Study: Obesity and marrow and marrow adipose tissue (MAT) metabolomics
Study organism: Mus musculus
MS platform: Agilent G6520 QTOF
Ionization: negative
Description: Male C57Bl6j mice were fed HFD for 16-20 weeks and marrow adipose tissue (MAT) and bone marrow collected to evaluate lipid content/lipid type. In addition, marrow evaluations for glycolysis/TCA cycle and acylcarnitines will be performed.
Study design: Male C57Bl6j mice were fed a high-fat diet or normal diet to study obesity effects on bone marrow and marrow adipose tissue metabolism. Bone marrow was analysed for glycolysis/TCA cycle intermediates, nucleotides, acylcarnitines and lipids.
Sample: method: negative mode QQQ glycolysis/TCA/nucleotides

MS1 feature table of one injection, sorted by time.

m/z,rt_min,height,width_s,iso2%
1052.045,16.91,1.3e3,43,-
166.008,16.91,1.3e3,30,-
277.145,16.93,1.4e3,84,-
1087.999,16.95,1.5e3,39,-
505.208,16.95,1.1e3,10,-
663.577,16.95,1.0e3,19,-
737.985,16.95,1.0e3,43,-
1053.039,16.96,1.3e3,40,-
1108.978,16.96,1.2e3,46,-
682.552,16.96,9.8e2,26,-
868.053,16.96,9.5e2,29,-
157.022,16.96,9.4e2,10,-
1060.040,16.96,8.1e2,29,-
273.073,16.98,2.6e3,48,-
976.133,16.98,1.5e3,32,-
508.045,16.98,9.1e2,19,-
690.046,17.00,1.4e3,50,-
187.076,17.00,1.2e3,27,-
708.517,17.00,9.6e2,30,-
337.028,17.01,2.3e3,23,-
240.040,17.01,1.7e3,45,-
700.531,17.01,1.6e3,44,-
876.040,17.01,1.4e3,41,-
884.529,17.01,9.1e2,39,-
858.063,17.01,8.6e2,35,-
701.022,17.03,3.2e3,42,-
332.034,17.03,3.0e3,42,-
311.021,17.03,2.7e3,41,-
507.038,17.05,1.2e3,31,-
303.235,17.05,1.1e3,21,-
269.011,17.05,8.7e2,12,-
211.004,17.05,8.0e2,21,-
1104.971,17.05,8.0e2,31,-
440.922,17.06,1.9e3,57,-
168.976,17.06,1.3e3,40,-
164.126,17.06,1.2e3,40,-
135.032,17.06,8.9e2,12,-
679.548,17.06,8.6e2,27,-
682.542,17.06,8.2e2,13,-
846.072,17.08,1.5e3,25,-
652.580,17.08,1.0e3,18,-
536.009,17.08,9.0e2,35,-
664.067,17.10,2.3e3,37,-
285.040,17.10,2.1e3,40,-
525.019,17.10,1.6e3,31,-
1030.066,17.10,1.4e3,29,-
228.996,17.10,1.1e3,29,-
873.537,17.10,1.0e3,30,-
691.041,17.10,8.5e2,35,-
215.070,17.10,8.1e2,15,-
735.984,17.11,2.0e3,43,-
1102.968,17.11,1.9e3,32,-
334.028,17.11,1.9e3,42,-
506.041,17.11,1.8e3,36,-
239.034,17.11,1.6e3,42,-
515.027,17.11,1.3e3,32,-
992.112,17.11,1.1e3,32,-
197.002,17.11,8.2e2,7,-
283.026,17.13,2.3e3,43,-
854.058,17.13,1.9e3,23,-
1031.060,17.13,1.6e3,28,-
824.090,17.13,1.3e3,24,-
846.569,17.13,1.1e3,10,-
495.553,17.13,8.8e2,20,-
738.981,17.13,8.7e2,47,-
1038.056,17.13,8.3e2,36,-
344.000,17.13,8.2e2,38,-
854.558,17.13,8.0e2,18,-
532.006,17.15,3.0e3,36,-
993.103,17.15,2.1e3,29,-
723.002,17.15,1.0e3,35,-
1068.027,17.15,9.0e2,18,-
681.552,17.16,3.0e3,42,-
1029.065,17.16,2.1e3,33,-
708.018,17.16,2.0e3,37,-
159.114,17.16,1.8e3,41,-
884.027,17.16,1.5e3,39,-
257.025,17.16,1.1e3,13,-
340.017,17.16,1.1e3,14,-
514.533,17.16,8.8e2,32,-
727.495,17.16,8.1e2,36,-
835.074,17.16,8.0e2,10,-
1086.995,17.18,3.2e3,39,-
583.258,17.18,2.5e3,28,-
736.982,17.18,1.9e3,36,-
865.551,17.18,1.7e3,34,-
496.047,17.18,1.7e3,28,-
873.037,17.18,1.5e3,30,-
661.569,17.20,1.2e3,24,-
892.017,17.20,1.0e3,27,-
135.038,17.20,9.6e2,14,-
672.060,17.21,1.5e3,26,-
203.103,17.21,1.4e3,29,-
846.575,17.21,9.2e2,25,-
517.035,17.21,8.9e2,11,-
254.993,17.21,8.7e2,17,-
680.542,17.21,8.0e2,7,-
535.010,17.23,2.6e3,43,-
660.571,17.23,1.5e3,25,-
1069.017,17.23,1.0e3,32,-
824.591,17.23,8.0e2,24,-
865.049,17.25,2.2e3,31,-
1124.952,17.25,1.1e3,38,-
495.052,17.26,2.4e3,25,-
157.097,17.26,8.0e2,8,-
621.123,17.28,2.0e3,45,-
384.988,17.28,1.3e3,22,-
535.511,17.28,1.0e3,25,-
885.029,17.28,9.0e2,19,-
246.991,17.28,8.8e2,14,-
542.997,17.30,2.6e3,33,-
402.962,17.30,1.2e3,37,-
708.517,17.30,9.0e2,7,-
480.913,17.33,9.8e2,31,-
756.963,17.35,3.2e3,54,-
355.007,17.35,1.6e3,52,-
527.022,17.35,1.2e3,52,-
546.001,17.35,9.7e2,31,-
294.090,17.35,8.6e2,7,-
484.957,17.36,1.2e3,8,-
461.272,17.36,7.9e2,15,-
741.993,17.38,1.2e3,20,-
722.007,17.38,9.0e2,15,-
957.154,17.40,1.8e3,6,67
1018.093,17.40,8.9e2,9,-
674.051,17.41,2.9e3,6,-
725.010,17.41,2.2e3,15,-
207.071,17.41,1.4e3,22,-
979.130,17.41,1.3e3,6,-
706.029,17.41,1.0e3,10,-
247.037,17.41,9.7e2,17,-
314.213,17.41,8.1e2,8,-
426.946,17.43,1.9e3,15,-
668.072,17.43,1.9e3,9,-
715.003,17.43,1.0e3,5,-
205.071,17.43,8.7e2,8,-
190.034,17.45,3.1e3,7,-
658.068,17.45,2.6e3,6,-
365.989,17.45,2.3e3,7,-
309.102,17.45,2.0e3,8,-
381.962,17.45,1.8e3,7,-
410.969,17.45,1.7e3,14,-
696.026,17.45,1.7e3,6,-
392.994,17.45,1.6e3,6,-
680.049,17.45,1.5e3,5,-
679.039,17.45,1.1e3,9,-
317.053,17.45,8.1e2,13,-
145.050,17.46,1.9e3,10,-
236.989,17.46,1.3e3,4,-
173.080,17.46,1.2e3,4,-
265.057,17.46,1.0e3,5,-
318.982,17.46,1.0e3,5,-
702.024,17.46,1.0e3,8,-
738.975,17.46,9.1e2,5,-
707.022,17.46,8.1e2,16,-
191.107,17.48,1.5e3,10,-
135.032,17.48,1.3e3,7,-
71.014,17.48,1.2e3,6,-
388.956,17.48,1.1e3,6,-
303.233,17.48,1.1e3,31,-
716.998,17.48,1.0e3,5,-
742.984,17.48,9.3e2,14,-
187.097,17.50,3.0e3,7,-
356.994,17.50,2.6e3,9,-
249.976,17.50,2.0e3,98,-
442.918,17.50,1.7e3,10,-
131.035,17.50,1.2e3,7,-
130.992,17.50,1.2e3,9,-
73.029,17.50,1.2e3,6,-
428.941,17.50,9.6e2,7,-
74.025,17.50,9.2e2,5,-
567.320,17.50,9.2e2,6,-
68.051,17.50,8.1e2,7,-
145.014,17.51,2.3e3,10,-
188.981,17.51,2.2e3,7,-
370.078,17.51,1.4e3,8,-
101.024,17.51,1.4e3,6,-
238.980,17.51,1.4e3,8,-
374.985,17.51,1.4e3,6,-
444.917,17.51,1.3e3,8,-
161.045,17.51,9.6e2,11,-
168.987,17.51,8.1e2,17,-
141.017,17.54,2.3e3,90,-
394.968,17.56,1.0e3,21,-
220.887,17.58,9.9e2,28,-
204.914,17.58,9.3e2,8,-
156.991,17.59,9.5e2,19,-
339.031,17.63,8.1e2,10,-
108.902,17.64,2.3e3,23,-
470.257,17.64,1.5e3,20,-
436.977,17.64,1.1e3,20,-
513.298,17.64,1.0e3,19,-
331.107,17.66,7.9e2,16,-
274.052,17.69,1.2e3,19,-
165.040,17.69,9.6e2,9,-
316.060,17.69,8.3e2,18,-
581.243,17.71,2.2e3,19,-
295.029,17.73,2.8e3,8,-
501.267,17.73,1.1e3,15,-
472.252,17.73,9.0e2,17,-
347.091,17.73,8.0e2,14,-
275.090,17.74,1.7e3,9,-
530.314,17.74,8.5e2,19,-
345.090,17.76,1.1e3,21,-
529.292,17.76,9.4e2,24,-
116.970,17.79,1.4e3,10,-
292.893,17.79,1.3e3,18,-
339.034,17.83,8.5e2,9,-
325.020,17.84,2.1e3,21,-
288.910,17.84,1.9e3,13,-
364.888,17.84,1.2e3,9,-
250.981,17.84,8.7e2,5,-
233.925,17.86,1.4e3,24,-
310.903,17.86,1.2e3,6,-
137.024,17.88,2.4e3,8,-
292.891,17.88,1.6e3,29,-
210.934,17.88,1.5e3,9,-
192.875,17.88,1.2e3,11,-
174.944,17.88,1.2e3,5,-
216.979,17.89,1.4e3,8,-
382.101,17.89,1.4e3,5,-
343.067,17.89,1.2e3,8,-
292.825,17.89,1.1e3,10,-
96.961,17.91,2.2e3,8,-
303.233,17.91,1.0e3,43,-
156.919,17.93,1.6e3,10,-
276.851,17.93,1.2e3,9,-
270.939,17.94,2.1e3,8,-
348.912,17.94,1.4e3,6,-
198.954,17.94,1.3e3,12,-
336.894,17.96,1.2e3,11,-
259.022,17.98,2.0e3,12,-
210.931,17.98,1.4e3,16,-
446.241,17.99,7.9e2,11,-
301.878,18.03,1.2e3,7,-
472.252,18.03,9.2e2,31,-
299.883,18.03,8.7e2,6,-
110.899,18.06,1.6e3,56,-
339.036,18.08,1.1e3,10,-
176.826,18.08,9.5e2,51,-
329.032,18.09,1.8e3,47,-
138.941,18.09,1.0e3,61,-
134.898,18.09,8.3e2,5,-
505.277,18.09,8.3e2,41,-
274.052,18.11,1.4e3,22,-
114.056,18.11,8.5e2,29,-
246.993,18.13,8.2e2,5,-
310.900,18.13,8.1e2,12,-
462.272,18.21,8.9e2,19,-
325.019,18.22,2.3e3,17,-
327.018,18.22,1.2e3,19,-
345.090,18.24,1.5e3,22,-
339.036,18.24,1.2e3,8,-
444.243,18.26,1.1e3,25,-
583.258,18.31,3.1e3,12,-
204.913,18.31,1.1e3,55,-
59.014,18.32,3.2e3,27,-
77.040,18.36,2.4e3,9,-
360.074,18.37,1.2e3,9,-
611.147,18.39,1.3e3,11,-
352.999,18.41,1.9e3,59,-
716.853,18.41,1.4e3,14,-
119.035,18.41,8.6e2,41,-
336.899,18.42,1.4e3,60,-
160.842,18.42,1.4e3,47,-
356.994,18.42,1.0e3,55,-
488.284,18.46,1.3e3,40,-
173.958,18.46,1.3e3,38,-
388.133,18.46,8.1e2,19,-
501.268,18.49,9.5e2,34,-
489.279,18.51,2.3e3,67,-
462.265,18.51,8.8e2,20,-
470.258,18.52,1.6e3,67,-
258.921,18.52,1.6e3,97,-
327.019,18.54,1.1e3,26,-
513.297,18.54,9.7e2,26,-
233.924,18.56,1.1e3,41,-
444.243,18.57,1.2e3,39,-
673.807,18.57,9.0e2,7,-
253.216,18.57,9.0e2,15,-
316.062,18.59,8.4e2,44,-
501.265,18.61,8.9e2,12,-
504.295,18.61,8.1e2,39,-
463.268,18.62,1.4e3,69,-
310.902,18.62,1.3e3,47,-
197.808,18.62,1.2e3,44,-
220.888,18.62,8.5e2,15,-
499.282,18.62,8.4e2,34,-
312.905,18.64,1.1e3,35,-
472.250,18.64,8.7e2,31,-
515.287,18.66,1.2e3,69,-
207.069,18.67,1.7e3,99,-
461.270,18.69,3.1e3,73,-
162.839,18.69,1.3e3,53,-
284.269,18.71,1.4e3,116,-
234.923,18.71,1.3e3,34,-
433.297,18.72,1.7e3,127,-
871.866,18.72,1.1e3,10,-
513.298,18.76,1.2e3,20,-
195.811,18.79,9.1e2,60,-
345.091,18.80,1.3e3,41,-
529.292,18.84,9.1e2,65,-
530.318,18.84,8.8e2,23,-
227.202,18.87,9.4e2,11,-
501.270,18.89,1.1e3,14,-
292.892,18.94,1.6e3,42,-
503.277,18.94,1.5e3,68,-
407.282,18.94,1.4e3,98,-
176.826,18.94,1.1e3,39,-
329.035,18.94,9.6e2,7,-
462.272,18.94,8.9e2,27,-
253.217,18.95,8.0e2,8,-
154.946,18.97,2.9e3,61,-
444.240,18.97,9.3e2,20,-
345.088,19.02,8.8e2,9,-
1102.433,19.07,7.9e2,11,-
329.030,19.09,1.0e3,13,-
268.903,19.09,8.1e2,19,-
170.899,19.10,1.3e3,9,-
156.928,19.12,1.9e3,19,-
170.902,19.12,1.4e3,18,-
178.974,19.14,1.2e3,20,-
1102.180,19.14,9.1e2,16,-
198.919,19.15,3.2e3,17,-
1099.928,19.15,1.1e3,13,-
977.938,19.15,1.1e3,6,-
118.955,19.15,1.0e3,16,-
965.268,19.15,1.0e3,6,-
880.146,19.15,8.6e2,10,-
312.894,19.17,2.2e3,15,-
336.889,19.17,2.2e3,12,-
254.914,19.17,1.7e3,13,-
330.884,19.17,1.2e3,13,-
1100.181,19.17,1.2e3,14,-
1100.040,19.17,1.1e3,8,-
1100.308,19.17,1.0e3,14,-
334.867,19.17,9.7e2,8,-
352.861,19.19,2.2e3,11,-
78.959,19.19,1.8e3,20,-
96.970,19.19,1.7e3,19,-
136.918,19.19,9.4e2,4,-
1084.054,19.19,8.8e2,7,-
252.925,19.20,2.2e3,16,-
314.900,19.20,2.1e3,13,-
194.946,19.20,2.1e3,11,-
236.905,19.20,2.0e3,11,-
276.893,19.20,1.1e3,17,-
335.110,19.20,8.9e2,7,-
412.826,19.20,8.5e2,16,-
294.886,19.22,1.3e3,10,-
356.857,19.22,1.0e3,7,-
214.894,19.22,9.8e2,12,-
274.885,19.24,9.4e2,12,-
317.098,19.24,8.5e2,7,-
329.034,19.25,1.0e3,10,-
306.080,19.25,8.6e2,15,-
303.087,19.27,1.4e3,10,-
305.100,19.27,1.3e3,12,-
317.102,19.27,1.0e3,6,-
253.219,19.27,1.0e3,24,-
285.073,19.27,9.5e2,5,-
303.084,19.29,1.7e3,7,-
249.975,19.29,1.4e3,21,-
292.887,19.29,1.4e3,6,-
535.244,19.29,9.2e2,12,-
310.900,19.30,1.4e3,9,-
268.901,19.30,8.2e2,8,-
503.274,19.32,1.1e3,27,-
362.053,19.32,1.0e3,9,-
352.856,19.32,9.3e2,6,-
134.897,19.34,2.7e3,9,-
210.932,19.34,2.0e3,9,-
247.042,19.34,1.5e3,10,-
364.890,19.34,1.1e3,13,-
325.018,19.34,1.0e3,11,-
287.911,19.34,8.4e2,10,-
272.881,19.35,1.1e3,6,-
194.907,19.37,2.0e3,7,-
191.019,19.37,9.8e2,16,-
347.041,19.40,1.9e3,9,-
448.999,19.42,3.0e3,15,-
464.972,19.42,1.2e3,16,-
408.981,19.42,8.7e2,7,-
130.085,19.42,8.1e2,10,-
433.026,19.43,2.3e3,16,-
336.052,19.43,8.8e2,20,-
763.070,19.43,8.6e2,15,-
366.996,19.47,2.0e3,24,-
373.004,19.47,1.2e3,19,-
249.977,19.48,9.2e2,11,-
681.071,19.50,2.1e3,23,-
315.071,19.52,1.4e3,17,-
352.030,19.53,1.0e3,16,-
402.973,19.53,8.1e2,19,-
274.075,19.55,8.1e2,10,-
431.018,19.57,3.1e3,37,-
215.068,19.60,1.3e3,13,-
279.233,19.62,1.6e3,52,-
331.040,19.63,3.3e3,48,-
661.089,19.65,1.9e3,42,-
